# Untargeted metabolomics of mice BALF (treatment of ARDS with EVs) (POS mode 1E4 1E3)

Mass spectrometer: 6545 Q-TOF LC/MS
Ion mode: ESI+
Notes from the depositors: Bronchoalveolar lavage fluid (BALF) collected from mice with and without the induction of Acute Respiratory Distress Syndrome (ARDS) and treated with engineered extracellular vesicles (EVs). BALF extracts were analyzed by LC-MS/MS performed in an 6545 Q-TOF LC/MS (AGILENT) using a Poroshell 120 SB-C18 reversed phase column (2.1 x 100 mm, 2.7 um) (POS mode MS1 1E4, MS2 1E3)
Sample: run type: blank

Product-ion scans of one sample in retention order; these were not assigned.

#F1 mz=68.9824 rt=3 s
≤ 10 %:
59.5004	62.7112
> 30 %:
59.4701

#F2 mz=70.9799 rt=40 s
≤ 10 %:
53.0382
> 30 %:
70.9818

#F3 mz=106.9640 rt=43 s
10–30 %:
67.9727	75.0031	88.9399	102.9719
> 30 %:
77.0182	78.9975	88.9526	88.9925	97.9585	106.9650

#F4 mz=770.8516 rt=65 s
≤ 10 %:
227.9542	294.9383	498.9048	566.8875	634.8779
10–30 %:
90.9773	158.9653
> 30 %:
226.9531	362.9284	430.9146

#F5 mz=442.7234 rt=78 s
≤ 10 %:
262.9124	374.7269	405.1670	405.7388
10–30 %:
349.1346	396.7661	404.8014
> 30 %:
224.8870	404.8463	442.7239

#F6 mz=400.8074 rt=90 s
≤ 10 %:
79.9531	264.9143	304.8208	346.8211	354.7425	364.7281	382.7910
10–30 %:
362.7858
> 30 %:
364.8270	400.8073

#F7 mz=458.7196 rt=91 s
≤ 10 %:
224.8831	386.8122	420.8274	422.7407	422.8698	440.7426	440.8485
10–30 %:
360.8853
> 30 %:
422.7899	458.7193

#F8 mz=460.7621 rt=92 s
10–30 %:
80.9467	304.8219	414.7311	424.7304	424.8253	442.3130	442.8052
> 30 %:
422.7870	424.7836	460.7626

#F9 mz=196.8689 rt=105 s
≤ 10 %:
178.9157
> 30 %:
80.9483	98.9839

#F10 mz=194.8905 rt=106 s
≤ 10 %:
176.1858
10–30 %:
176.1581
> 30 %:
194.8905

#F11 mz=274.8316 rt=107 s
≤ 10 %:
156.8743	228.9196	238.9972
10–30 %:
158.9230	180.9084	242.8862	242.9087
> 30 %:
96.9237	238.8600	256.8903

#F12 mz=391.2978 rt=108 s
≤ 10 %:
96.9238	180.9044	199.1496	296.8123	298.8161	352.8679	391.2988
10–30 %:
174.1499
> 30 %:
192.1606	200.1464

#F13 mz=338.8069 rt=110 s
10–30 %:
142.9489	160.0801	242.7836	300.8658	302.7996	303.3368
> 30 %:
240.9305	244.8677	302.8320	302.8556

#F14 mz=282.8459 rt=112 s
≤ 10 %:
184.9408	224.9084	264.8037
10–30 %:
98.9836	244.8722	246.8677
> 30 %:
164.9292	282.8445

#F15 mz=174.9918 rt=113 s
≤ 10 %:
70.0657	81.0311	100.9881	129.9297	143.0015	156.1371	156.9359
10–30 %:
84.9605	128.9875
> 30 %:
174.9925

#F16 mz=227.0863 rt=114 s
≤ 10 %:
68.9980	118.9173	168.9641	180.9502	194.8403	194.8916	208.9089
10–30 %:
136.9314
> 30 %:
227.0869

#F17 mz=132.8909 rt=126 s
≤ 10 %:
76.9979	84.9595	86.9762	115.0565
10–30 %:
86.9555	115.0368
> 30 %:
88.9683	101.0074	114.9865	132.8893

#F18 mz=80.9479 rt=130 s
10–30 %:
80.9736	81.0171
> 30 %:
80.9480

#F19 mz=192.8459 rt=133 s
≤ 10 %:
146.9358	157.1407
10–30 %:
82.9452	86.0573	147.0293	156.9752	174.1458	174.9134
> 30 %:
175.0228	192.8468

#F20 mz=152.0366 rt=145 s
10–30 %:
103.9468
> 30 %:
58.0642	59.0731

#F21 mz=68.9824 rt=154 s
10–30 %:
56.8997
> 30 %:
68.9812

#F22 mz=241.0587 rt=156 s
≤ 10 %:
142.9250	142.9484	198.0545	204.8910	204.9062	204.9546	231.8573
10–30 %:
61.0400	181.0253
> 30 %:
241.0587

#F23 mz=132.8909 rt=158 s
≤ 10 %:
63.9559	68.9808	86.9538	100.9314	104.9431
10–30 %:
56.9427	114.9875	132.8876
> 30 %:
88.9683	101.0086

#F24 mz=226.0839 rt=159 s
10–30 %:
121.9937	178.9085	199.1553	208.9232
> 30 %:
84.9581	98.9838	112.0352	118.9219	150.8702	208.9042

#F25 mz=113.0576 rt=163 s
> 30 %:
58.9667	69.0009	76.9296

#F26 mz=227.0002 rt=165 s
≤ 10 %:
136.9311	164.8887	194.8433	194.8573	195.0261	204.9201	208.9094
10–30 %:
194.8916	210.8598
> 30 %:
227.0003

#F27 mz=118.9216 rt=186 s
≤ 10 %:
62.9840	68.9831	84.9598	86.9543	86.9642	86.9893	90.9473	90.9792
> 30 %:
101.0084	118.9211

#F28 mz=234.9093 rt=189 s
≤ 10 %:
136.9329	168.9665	175.0986	200.0536	216.9503	217.9034
10–30 %:
198.9718	209.9088	217.0192
> 30 %:
234.9111

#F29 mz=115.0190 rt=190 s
≤ 10 %:
69.9807	71.9491	75.0257	84.9557	99.9263	102.9391
10–30 %:
58.9524	70.9411	76.0286
> 30 %:
68.9816

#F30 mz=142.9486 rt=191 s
≤ 10 %:
106.9584	109.9494	110.9467	124.9402	124.9721	124.9937	134.9372
> 30 %:
142.9492

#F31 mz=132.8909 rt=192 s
≤ 10 %:
68.9824	100.9331	103.0140	114.9886	132.8900
10–30 %:
88.9687
> 30 %:
101.0088

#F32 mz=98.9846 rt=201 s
10–30 %:
62.9628
> 30 %:
80.9741	98.9839

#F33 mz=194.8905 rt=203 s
≤ 10 %:
82.9436	130.9676	150.8702	158.9018	162.9519	176.8686	176.9477
10–30 %:
84.9582	177.0308
> 30 %:
194.8911

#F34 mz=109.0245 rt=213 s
≤ 10 %:
75.0036
10–30 %:
58.9525	63.9869	76.9959	79.0134	81.0338	93.0111
> 30 %:
76.9265	90.9801	109.0238

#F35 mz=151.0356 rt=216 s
≤ 10 %:
110.0318	118.9871	122.0128	132.9722
10–30 %:
122.9483	132.8988	133.0262
> 30 %:
89.0598	132.8894	151.0347

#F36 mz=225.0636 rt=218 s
10–30 %:
100.9947	131.0021	146.9567	156.9532	193.0303	206.9819
> 30 %:
56.9647	61.0399	145.0173	189.0430

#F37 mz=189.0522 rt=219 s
10–30 %:
122.9633	140.9662
> 30 %:
84.9598	116.9286	120.9538	124.9325	134.9444	140.9321	152.9786	156.9300

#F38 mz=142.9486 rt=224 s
≤ 10 %:
76.9245	95.0185	124.9378	124.9679	124.9913	127.9703
10–30 %:
86.9760	115.0061	125.0272
> 30 %:
142.9482

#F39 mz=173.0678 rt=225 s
≤ 10 %:
106.9451	136.9328	137.0436	154.9365	154.9757	173.0651
10–30 %:
69.0693	86.9935
> 30 %:
68.9825	98.9920

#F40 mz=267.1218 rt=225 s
≤ 10 %:
139.0686	178.8997
10–30 %:
88.9630	127.0609	157.0707	231.1449	267.1200
> 30 %:
145.0268	145.0713	163.0379

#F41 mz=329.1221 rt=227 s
≤ 10 %:
138.9631	150.9626	207.0252	257.9589
10–30 %:
69.0711	109.0082	159.0607	177.0705
> 30 %:
147.0598	225.0379

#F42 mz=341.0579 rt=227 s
≤ 10 %:
69.0694	162.8993	166.9356	204.8928	262.9663	269.0048
10–30 %:
200.9975	252.9011
> 30 %:
127.0735	236.9740

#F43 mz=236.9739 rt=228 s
10–30 %:
80.9466	96.9953	136.9283	151.0349	166.1558	203.0769	218.9286
> 30 %:
127.0741	132.9022	132.9915

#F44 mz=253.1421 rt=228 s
10–30 %:
84.9614	123.0021	148.9996	167.0637	179.0642	198.9006
> 30 %:
92.9934	111.0024	136.9302	149.0556

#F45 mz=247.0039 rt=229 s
> 30 %:
115.0054	127.0700	136.9311	142.9579	143.0240	180.0124	193.0149	196.8576	210.9573	216.9124

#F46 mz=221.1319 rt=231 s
≤ 10 %:
84.9624	146.9850	188.8759	189.9115	190.0468	202.8758
10–30 %:
189.0452
> 30 %:
221.1316

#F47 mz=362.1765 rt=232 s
≤ 10 %:
216.0152	225.8250	311.7839
10–30 %:
259.0910	305.7829	308.1904	326.1993	327.1994
> 30 %:
258.0928	362.1761

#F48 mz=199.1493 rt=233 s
≤ 10 %:
102.9410	141.1079	163.9030	180.8817	180.9225	180.9482	180.9739	181.0094
> 30 %:
166.9578	199.1498

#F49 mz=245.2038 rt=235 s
10–30 %:
80.9433	84.9581	109.0134	180.9240	198.9947	226.9106
> 30 %:
158.9693	192.9033	194.8611	200.1443

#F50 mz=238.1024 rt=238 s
10–30 %:
157.8952	220.8480
> 30 %:
84.9568	118.9862	143.0416	176.9471	184.8297	202.9892	210.8919	220.9179

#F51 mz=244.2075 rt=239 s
≤ 10 %:
141.1053	194.8622	200.1497	210.9159	212.9036	225.8369	226.8904	228.9305
10–30 %:
199.1459
> 30 %:
244.2075

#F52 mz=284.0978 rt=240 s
≤ 10 %:
86.0977	203.9114	226.8654	248.8372	248.8605
10–30 %:
84.9597	180.0526	208.9381	220.8818
> 30 %:
284.0991

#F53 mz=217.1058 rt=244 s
10–30 %:
152.9256	156.9472	166.9966	168.9639	168.9926	176.8855	198.9316
> 30 %:
84.9605	200.1460	217.1055

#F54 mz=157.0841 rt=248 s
10–30 %:
56.9651	67.0541	71.0482	84.9614	111.0763	118.9656
> 30 %:
55.0162	92.9529	138.9349	157.0821

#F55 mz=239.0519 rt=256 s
≤ 10 %:
76.9273	83.0102	83.0185	84.9598	100.0375	202.9154
10–30 %:
118.9864	149.9830
> 30 %:
143.0408	179.0177

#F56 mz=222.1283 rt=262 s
≤ 10 %:
72.0976	169.9231	214.1391
10–30 %:
72.0800	127.9724	153.9064	172.9356
> 30 %:
222.1276

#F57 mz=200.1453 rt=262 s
≤ 10 %:
136.9297	164.9320	167.9598	168.0327	169.0118	174.9253	182.9997
10–30 %:
168.9542
> 30 %:
182.9365	200.1456

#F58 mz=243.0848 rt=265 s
≤ 10 %:
206.9205
10–30 %:
84.9584	115.0852	145.0367	147.0197	154.9750	178.8815	190.8920	197.8682
> 30 %:
243.0822

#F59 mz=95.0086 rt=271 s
≤ 10 %:
76.9263	84.9565
10–30 %:
65.0000	76.9654	76.9977	92.9928
> 30 %:
95.0091

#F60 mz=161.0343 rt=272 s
10–30 %:
52.9396	56.9631	86.9914	103.0152	118.9210	129.0163
> 30 %:
68.9828	84.9597	128.9949	131.0079

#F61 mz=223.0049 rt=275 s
≤ 10 %:
84.9613	163.0271	204.9249	204.9644
10–30 %:
141.0222	176.9979	190.9467	191.0011	204.8863
> 30 %:
223.0063

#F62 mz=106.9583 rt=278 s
≤ 10 %:
58.9569	60.9855	78.9522	78.9821
10–30 %:
88.9541
> 30 %:
59.0066	74.9311	75.0025	77.0175	89.0183

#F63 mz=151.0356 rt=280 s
≤ 10 %:
84.9611	86.9590	122.9474	123.0093	126.9578	132.8882
10–30 %:
118.9763	118.9892	133.0265
> 30 %:
151.0356

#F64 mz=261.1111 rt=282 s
≤ 10 %:
84.9611	113.9890	136.9333	147.9599	184.9083	218.1047	242.8742
10–30 %:
210.9339	243.1030
> 30 %:
261.1118

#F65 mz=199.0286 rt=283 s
10–30 %:
74.9287	108.9962	122.9696	139.9306	150.9614	180.9752
> 30 %:
84.9606	120.9534	153.0221	166.9590

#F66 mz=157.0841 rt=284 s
10–30 %:
121.0959
> 30 %:
84.9574	88.9525	92.9033	92.9767	117.9238	118.9622	120.9561	134.9471	138.9513

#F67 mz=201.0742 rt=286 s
≤ 10 %:
74.9283	84.9602	123.1162	142.9476	173.1679	182.9123
10–30 %:
74.0602	118.9226	201.0746
> 30 %:
136.9316

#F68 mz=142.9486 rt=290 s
≤ 10 %:
100.0336	105.0013	110.9449	110.9788	116.9873	124.9354
10–30 %:
83.0199	124.9917	129.9672
> 30 %:
142.9487

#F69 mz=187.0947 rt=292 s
≤ 10 %:
74.9313	76.9276	83.0864	118.9184	136.9723	154.9877
10–30 %:
124.9630	138.9819	187.0947
> 30 %:
136.9316

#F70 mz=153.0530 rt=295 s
10–30 %:
74.9994	136.9328
> 30 %:
60.9515	88.9093	90.9946	102.9470	102.9967	104.9604	105.0077	120.9555

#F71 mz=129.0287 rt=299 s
≤ 10 %:
68.9800	101.0584	109.0243	111.0436	112.9635	119.9600
10–30 %:
84.9597	100.9323
> 30 %:
97.0038	129.0296

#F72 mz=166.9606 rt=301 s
10–30 %:
72.0788	98.9869	102.9288	123.0139	148.9444
> 30 %:
84.9600	88.9529	105.0108	120.9534	136.9854

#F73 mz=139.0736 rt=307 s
> 30 %:
74.9291	77.0176	80.9472	90.9591	90.9957	92.9485	92.9652	101.0094	121.0024	134.9387

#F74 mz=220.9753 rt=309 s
> 30 %:
84.9616	117.0253	140.9338	144.9297	156.9380	174.8756	188.9108	202.9710	202.9899	220.9754

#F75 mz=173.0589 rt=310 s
10–30 %:
56.9642	74.9299	96.9990	106.9533	111.0479	122.9119	140.9581
> 30 %:
124.9645	136.9313	154.9735

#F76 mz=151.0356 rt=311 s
≤ 10 %:
58.9524	102.9506	107.0062	119.0080
10–30 %:
86.9549	86.9637	106.9486	118.9637
> 30 %:
103.0145	133.0270

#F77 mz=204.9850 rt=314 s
10–30 %:
102.0528	128.9428	136.9295	140.9239	152.9784	161.9134	168.9880	172.9849
> 30 %:
84.9604	154.9761

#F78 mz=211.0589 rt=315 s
10–30 %:
142.0013	174.8741	192.9415
> 30 %:
80.9464	84.9607	161.0253	171.0343	178.8990	178.9577	211.0571

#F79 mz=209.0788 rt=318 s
10–30 %:
96.0460	191.0140	192.8609	209.0794
> 30 %:
84.9590	134.8809	136.9020	144.9367	172.9323	182.8921

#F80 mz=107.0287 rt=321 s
≤ 10 %:
56.9418	60.9864	63.0032	77.0058	77.0172
10–30 %:
88.9521
> 30 %:
59.0083	74.9307	75.0019	89.0197

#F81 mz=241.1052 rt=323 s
≤ 10 %:
156.9148	162.9352	190.9628	209.9453	222.9099
10–30 %:
120.9838	143.0371	181.0142	190.9402
> 30 %:
241.1046

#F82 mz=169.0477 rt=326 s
≤ 10 %:
56.9641	68.9809	123.0024	151.0066
10–30 %:
92.9922	93.9712	119.0084	169.0473
> 30 %:
118.9204	136.9317

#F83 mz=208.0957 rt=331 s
≤ 10 %:
124.9599	172.9366
10–30 %:
84.9592	87.0448	96.9215	109.1010	190.0584	198.9066
> 30 %:
159.9293	208.0936

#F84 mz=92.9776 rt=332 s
≤ 10 %:
60.9842	63.0008	70.0062
10–30 %:
66.9868	68.9839	74.9318	84.9606	90.9962
> 30 %:
75.0025	92.9764

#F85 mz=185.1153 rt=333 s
10–30 %:
74.9289	84.9604	139.0054	166.9531
> 30 %:
120.9529	122.9696	136.9845	152.9790	166.9973	185.1142

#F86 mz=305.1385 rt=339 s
10–30 %:
80.9469	84.9959	124.9922	150.9689	198.0192	198.9904	215.0257
> 30 %:
169.0173	197.0129	305.1425

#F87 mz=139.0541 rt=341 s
10–30 %:
67.0029	74.9292	75.0029	80.9483	107.0304	120.9814	121.0439	134.9449
> 30 %:
106.9573	139.0536

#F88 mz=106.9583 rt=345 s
≤ 10 %:
54.9868	59.0295	62.9839	63.0030	88.9503
10–30 %:
56.9645	89.0173
> 30 %:
59.0070	74.9312	75.0021

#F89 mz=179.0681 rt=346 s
> 30 %:
74.9293	88.9525	92.0569	101.0071	116.9929	117.0321	118.9846	133.0016	147.0377	161.0172

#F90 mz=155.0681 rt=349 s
10–30 %:
58.9533	75.0007	76.9968	84.9606	90.9032	90.9773	119.0058	136.9316
> 30 %:
95.0082	118.9203

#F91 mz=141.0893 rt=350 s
10–30 %:
74.9300	79.0131
> 30 %:
76.9303	89.0177	90.9007	96.9976	109.0225	116.9285	118.9171	141.0890

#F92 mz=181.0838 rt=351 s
≤ 10 %:
121.0111	124.0529	130.9898	162.9042	163.9335	181.0826
10–30 %:
116.9323	116.9750	134.9422
> 30 %:
84.9604

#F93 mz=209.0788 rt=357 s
10–30 %:
80.9453	84.9601	133.0240	146.9604	160.9146	162.8957	172.9544	176.9634	189.9462
> 30 %:
209.0791

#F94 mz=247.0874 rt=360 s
10–30 %:
61.0400	228.9143
> 30 %:
84.9571	125.0260	127.0076	136.9332	173.0113	183.0112	196.9856	214.9167

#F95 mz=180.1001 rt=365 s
≤ 10 %:
83.0197	122.9318	136.9331	148.9682	151.9972	162.1275	162.9795
10–30 %:
84.0446	134.9424
> 30 %:
180.1012

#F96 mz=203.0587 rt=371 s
10–30 %:
56.9641	122.9683	128.9861	138.9641	157.0549	166.9967	170.9867
> 30 %:
84.9597	134.9416	152.9795

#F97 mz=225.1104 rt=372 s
10–30 %:
162.9352
> 30 %:
57.0701	74.9315	84.9608	98.9734	132.0266	160.9366	188.9180	192.9422	206.8999

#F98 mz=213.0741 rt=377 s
≤ 10 %:
166.9975	174.8741	177.0309	179.9296	193.9925	194.8914	195.1473
10–30 %:
180.9476	194.9373
> 30 %:
213.0740

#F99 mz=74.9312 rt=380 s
≤ 10 %:
65.9766
> 30 %:
74.9314

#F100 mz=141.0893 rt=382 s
≤ 10 %:
85.0009
10–30 %:
76.9975	77.9971	128.9136
> 30 %:
76.9253	80.9471	84.9594

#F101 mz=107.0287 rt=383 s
≤ 10 %:
68.9980	76.9266	77.0169	88.9512
10–30 %:
68.9826
> 30 %:
59.0080	74.9309	75.0026	89.0196

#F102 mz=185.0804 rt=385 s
10–30 %:
84.0803	106.9734	120.9544	122.9692	152.9644	166.9566	166.9956	185.0782
> 30 %:
136.9848	152.9787

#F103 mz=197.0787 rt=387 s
10–30 %:
56.9634	82.9422	123.0389	151.0826	178.9777
> 30 %:
84.9614	117.0295	133.1029	146.9608	175.8865

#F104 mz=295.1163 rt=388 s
10–30 %:
136.0742	208.0922	230.9558	244.9032	244.9333	244.9712	249.1133	276.9023
> 30 %:
207.0992	295.1159

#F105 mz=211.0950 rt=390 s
> 30 %:
80.9466	84.9599	92.9970	123.0403	136.9312	145.9064	145.9440	168.8871	174.8760	178.9514

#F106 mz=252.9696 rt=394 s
≤ 10 %:
214.8472	214.9487	220.9644	221.0445	221.8411	234.9395
10–30 %:
220.9349	234.9059	237.8990
> 30 %:
252.9709

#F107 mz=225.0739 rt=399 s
> 30 %:
84.9604	88.9123	117.0685	178.8999	182.9043	188.9196	192.9406	206.9740	218.9582	225.0730

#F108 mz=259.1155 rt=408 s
10–30 %:
68.9793	84.9589	154.9662	194.8576	208.9337
> 30 %:
180.8766	194.9340	208.9080	222.9772	259.1175

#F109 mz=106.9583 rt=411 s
≤ 10 %:
89.0439
10–30 %:
88.9445	89.0176	90.9414	97.9596	105.0134
> 30 %:
74.9312	75.0022	77.0185	106.9591

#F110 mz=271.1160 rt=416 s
≤ 10 %:
132.8856
10–30 %:
97.0346	123.0419	176.8650	187.0231	197.0828	202.9122	206.8946	239.0525
> 30 %:
271.1161

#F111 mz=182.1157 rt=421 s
≤ 10 %:
135.9419	149.9707	149.9928	150.0365	156.9339	164.0566	164.0805	164.9322	165.9500
> 30 %:
182.1163

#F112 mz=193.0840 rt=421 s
10–30 %:
56.9654	74.9846	105.0697	116.9335	161.9435	181.9207
> 30 %:
84.9596	133.0676	156.9192	167.9021

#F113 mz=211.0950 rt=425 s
> 30 %:
80.9465	84.9595	105.0273	122.9092	123.0416	154.0772	155.1178	168.8897	174.8993	192.9375

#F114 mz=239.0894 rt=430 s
≤ 10 %:
141.9479	171.0966	179.0189	193.0098	202.9582	206.8874	206.9535	219.9008	220.9569
> 30 %:
239.0896

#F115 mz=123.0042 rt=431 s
≤ 10 %:
72.9350	82.0633	96.0092
10–30 %:
56.9905	64.9972	95.0475
> 30 %:
58.9544	75.0034	90.9025	90.9792

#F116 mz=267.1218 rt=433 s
≤ 10 %:
156.8881	176.9636	215.9344	249.0725
10–30 %:
123.0417	125.9376	199.9618	216.9370
> 30 %:
209.0792	267.1208

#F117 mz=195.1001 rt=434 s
10–30 %:
134.9621	136.9057	138.0650	142.9481	143.9515	147.0192	148.9587	149.1071	177.0297
> 30 %:
84.9597

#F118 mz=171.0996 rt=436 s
10–30 %:
74.9317	95.0331	116.9314	122.9662	134.9435	135.0177	137.0238	138.9635	152.9762
> 30 %:
171.0985
